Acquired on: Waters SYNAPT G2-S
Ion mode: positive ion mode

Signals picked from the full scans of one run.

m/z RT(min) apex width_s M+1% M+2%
296.9035 20.78 5.8e2 101 - -
386.8409 20.78 4.3e2 116 - -
292.8584 20.78 2.5e2 43 - -
538.2789 20.78 2.0e2 88 - -
369.8345 20.84 1.0e3 32 - -
311.8362 20.84 7.7e2 217 - -
379.7891 20.84 4.2e2 81 - -
400.8025 20.84 3.6e2 93 - -
387.8096 20.84 3.4e2 104 - -
387.8404 20.84 3.2e2 113 - -
331.8508 20.84 2.5e2 45 - -
499.7587 20.84 2.5e2 25 - -
358.8136 20.84 2.5e2 32 - -
451.7472 20.84 2.4e2 36 - -
377.8448 20.84 2.4e2 96 - -
457.7719 20.84 2.3e2 68 - -
262.8601 20.90 1.1e3 93 - -
347.8554 20.90 7.1e2 17 - -
285.8761 20.90 5.1e2 41 - -
389.8135 20.90 5.0e2 61 - -
241.8824 20.90 4.8e2 89 - -
297.8721 20.90 3.6e2 36 - -
316.8704 20.90 3.5e2 68 - -
304.8887 20.90 3.5e2 25 - -
427.7669 20.90 2.7e2 48 - -
273.8915 20.90 2.6e2 36 - -
425.8291 20.90 2.6e2 65 - -
281.1021 20.90 2.4e2 45 - -
299.8323 20.90 2.4e2 28 - -
445.8047 20.90 2.4e2 33 - -
370.0510 20.90 2.2e2 48 - -
318.8548 20.98 6.7e2 133 - -
411.7580 20.98 6.2e2 65 - -
319.8521 20.98 4.7e2 65 - -
439.7966 20.98 3.9e2 73 - -
464.7752 20.98 3.6e2 104 - -
437.8142 20.98 3.1e2 36 - -
385.8120 20.98 3.0e2 32 - -
453.7729 20.98 2.0e2 32 - -
325.8406 21.04 4.0e2 73 - -
317.8151 21.04 3.2e2 68 - -
319.8561 21.04 2.9e2 36 - -
468.7586 21.04 2.8e2 80 - -
418.7692 21.04 2.7e2 28 - -
353.8585 21.04 2.7e2 53 - -
414.8015 21.04 2.6e2 20 - -
252.9026 21.04 2.5e2 25 - -
569.7161 21.04 1.9e2 32 - -
348.0710 21.12 7.8e2 81 - -
552.7469 21.12 5.2e2 65 - -
391.8081 21.12 5.1e2 56 - -
368.8343 21.12 5.0e2 206 - -
362.9257 21.12 4.9e2 56 - -
334.8170 21.12 4.8e2 35 - -
424.7856 21.12 3.3e2 60 - -
613.1524 21.12 2.5e2 48 - -
471.7871 21.12 2.1e2 48 - -
402.8019 21.17 7.5e2 20 - -
275.8894 21.17 5.1e2 61 - -
389.7818 21.17 4.0e2 65 - -
456.7595 21.17 3.5e2 153 - -
281.8585 21.17 3.0e2 25 - -
309.9312 21.17 2.6e2 49 - -
502.7279 21.17 2.2e2 41 - -
400.8178 21.17 1.9e2 48 - -
435.7865 21.25 3.0e2 36 - -
434.7777 21.25 2.9e2 93 - -
376.8515 21.25 2.7e2 65 - -
490.7742 21.25 1.9e2 43 - -
586.7147 21.25 1.9e2 40 - -
308.8689 21.31 7.5e2 101 - -
369.8295 21.31 7.3e2 23 - -
325.8330 21.31 6.6e2 60 - -
341.8376 21.31 4.0e2 25 - -
412.7683 21.31 3.8e2 43 - -
263.8676 21.31 2.7e2 43 - -
430.7992 21.31 2.3e2 41 - -
218.9282 21.37 7.3e2 48 - -
328.8774 21.37 6.6e2 182 - -
179.9156 21.37 4.9e2 81 - -
419.7796 21.37 4.2e2 56 - -
381.8168 21.37 3.6e2 51 - -
264.9000 21.37 3.2e2 61 - -
302.8527 21.37 3.1e2 48 - -
454.7852 21.37 2.8e2 56 - -
393.8251 21.37 2.4e2 45 - -
266.9138 21.37 2.3e2 40 - -
296.8959 21.37 1.9e2 33 - -
428.0381 21.45 3.6e2 76 - -
251.9030 21.45 3.3e2 28 - -
371.8231 21.45 3.1e2 40 - -
407.7826 21.45 2.6e2 32 - -
263.8638 21.45 2.6e2 65 - -
449.7780 21.45 2.3e2 32 - -
461.7645 21.45 2.3e2 56 - -
542.7190 21.45 2.3e2 28 - -
497.7492 21.45 2.2e2 28 - -
330.8767 21.45 2.0e2 45 - -
309.8620 21.51 8.8e2 63 - -
392.8149 21.51 7.4e2 63 34 -
412.7941 21.51 5.2e2 50 - -
246.8899 21.51 3.8e2 36 - -
467.7979 21.51 3.7e2 28 - -
304.8928 21.51 3.5e2 68 - -
492.7774 21.51 3.2e2 20 - -
337.8641 21.51 2.9e2 40 - -
422.8550 21.51 2.8e2 35 - -
308.8557 21.51 2.2e2 28 - -
297.8752 21.51 2.0e2 35 - -
280.8698 21.59 4.3e2 52 - -
399.8066 21.59 4.0e2 28 - -
370.8319 21.59 3.4e2 73 - -
424.8950 21.59 3.1e2 101 - -
296.8375 21.59 1.6e2 33 - -
459.7626 21.59 1.5e2 48 - -
347.8168 21.64 7.0e2 65 - -
367.8367 21.64 6.3e2 40 - -
257.1465 21.64 5.3e2 85 - -
236.9378 21.64 5.0e2 40 - -
301.8511 21.64 4.2e2 36 - -
470.7902 21.64 3.6e2 48 - -
524.7477 21.64 3.1e2 28 - -
464.7826 21.64 2.6e2 20 - -
419.7693 21.64 2.4e2 41 - -
469.7587 21.64 2.3e2 33 - -
402.8064 21.72 7.1e2 149 - -
314.8756 21.72 3.8e2 45 - -
352.8282 21.72 3.1e2 28 - -
401.7939 21.72 3.0e2 60 - -
374.8116 21.72 2.9e2 60 - -
304.8509 21.72 2.4e2 60 - -
546.7229 21.72 2.3e2 32 - -
441.2950 21.72 2.1e2 36 - -
576.2313 21.72 1.7e2 36 - -
389.8089 21.78 5.1e2 33 - -
302.0775 21.78 4.6e2 48 - -
340.8390 21.78 4.6e2 80 - -
305.8638 21.78 4.0e2 101 - -
429.7704 21.78 3.9e2 36 - -
519.7331 21.78 3.3e2 68 - -
362.8136 21.78 2.9e2 52 - -
541.7139 21.78 2.8e2 32 - -
552.7557 21.78 2.7e2 45 - -
216.9412 21.78 2.6e2 45 - -
336.8644 21.78 2.5e2 40 - -
194.1173 21.84 1.0e3 65 - -
217.8600 21.84 7.5e2 193 - -
329.8385 21.84 6.6e2 17 - -
362.9240 21.84 5.1e2 65 - -
336.8591 21.84 4.4e2 36 - -
437.8173 21.84 4.1e2 40 - -
289.8567 21.84 4.0e2 80 - -
251.8989 21.84 3.9e2 43 - -
227.8829 21.84 3.8e2 69 - -
401.7716 21.84 3.6e2 36 - -
357.8073 21.84 3.5e2 60 - -
315.8580 21.84 3.4e2 36 - -
371.8263 21.84 3.1e2 52 - -
349.8190 21.84 2.6e2 53 - -
363.8116 21.84 2.4e2 40 - -
379.7960 21.84 2.4e2 40 - -
278.8349 21.84 2.1e2 61 - -
318.8582 21.92 7.1e2 85 - -
290.8544 21.92 6.5e2 36 - -
269.9087 21.92 5.8e2 40 - -
262.8663 21.92 5.0e2 17 - -
401.8040 21.92 4.8e2 56 - -
341.8420 21.92 4.5e2 48 - -
295.8657 21.92 3.8e2 25 - -
270.9162 21.92 3.5e2 116 - -
408.7865 21.92 3.3e2 128 - -
554.7486 21.92 3.3e2 56 - -
413.7941 21.92 2.8e2 61 - -
434.7827 21.92 2.6e2 41 - -
250.8383 21.92 2.2e2 53 - -
339.8283 21.97 5.5e2 28 - -
309.8678 21.97 5.3e2 20 - -
112.9562 21.97 3.5e2 45 - -
324.8334 22.06 5.6e2 96 - -
359.8381 22.06 4.0e2 45 - -
350.8215 22.06 3.5e2 126 - -
292.8605 22.06 3.4e2 45 - -
347.8588 22.06 3.1e2 41 - -
343.8264 22.06 2.9e2 69 - -
479.7501 22.06 2.5e2 25 - -
252.8781 22.06 2.4e2 41 - -
435.7851 22.06 2.1e2 41 - -
404.8070 22.06 2.1e2 76 - -
445.8088 22.06 1.9e2 25 - -
408.8238 22.11 6.2e2 20 - -
395.7943 22.11 3.4e2 201 - -
478.7778 22.11 3.4e2 41 - -
377.8544 22.11 2.7e2 32 - -
464.7444 22.11 2.6e2 43 - -
397.8363 22.11 2.4e2 40 - -
367.8029 22.11 2.4e2 36 - -
397.7931 22.19 5.1e2 56 - -
394.7923 22.19 4.3e2 36 - -
417.8146 22.19 3.6e2 68 - -
341.8266 22.19 1.8e2 36 - -
